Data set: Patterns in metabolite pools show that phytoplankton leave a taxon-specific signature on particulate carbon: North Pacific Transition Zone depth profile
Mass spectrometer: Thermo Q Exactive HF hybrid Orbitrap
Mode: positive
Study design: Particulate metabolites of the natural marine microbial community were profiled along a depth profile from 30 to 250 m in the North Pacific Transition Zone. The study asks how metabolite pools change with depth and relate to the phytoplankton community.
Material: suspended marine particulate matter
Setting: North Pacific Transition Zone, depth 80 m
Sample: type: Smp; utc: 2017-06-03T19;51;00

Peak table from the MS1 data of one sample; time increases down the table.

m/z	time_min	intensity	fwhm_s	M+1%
143.049	3.02	3.4e4	10	-
166.083	3.02	3.3e4	13	-
148.097	3.04	9.1e4	19	-
105.045	3.05	5.1e4	284	-
288.144	3.05	4.4e4	53	-
332.186	3.07	5.7e4	340	-
189.002	3.07	3.6e4	6	-
166.061	3.08	4.8e4	15	-
285.153	3.10	4.3e4	15	-
291.106	3.10	3.3e4	11	-
285.181	3.11	5.2e4	274	-
106.053	3.11	3.5e4	39	-
149.107	3.11	3.2e4	8	-
241.155	3.13	2.5e5	432	-
414.260	3.13	5.2e4	81	-
170.129	3.13	3.6e4	13	-
182.129	3.13	3.6e4	19	-
115.095	3.13	3.4e4	6	-
227.212	3.13	3.2e4	29	-
353.207	3.15	1.1e5	131	-
124.041	3.15	1.0e5	22	-
235.081	3.15	9.4e4	457	-
127.064	3.15	7.4e4	10	-
177.077	3.15	4.5e4	16	-
382.200	3.15	3.7e4	54	-
152.071	3.15	3.7e4	146	-
187.097	3.15	3.5e4	14	-
161.096	3.15	3.4e4	8	-
284.149	3.16	2.4e5	24	-
169.108	3.16	3.6e4	9	-
165.139	3.16	3.4e4	48	-
176.093	3.18	3.2e4	18	-
136.076	3.19	4.8e4	227	-
174.103	3.19	3.5e4	25	-
414.989	3.22	1.3e5	65	-
370.234	3.22	9.7e4	280	-
373.962	3.22	6.9e4	47	-
216.124	3.22	5.2e4	308	-
172.097	3.22	4.1e4	39	-
244.133	3.22	4.0e4	139	-
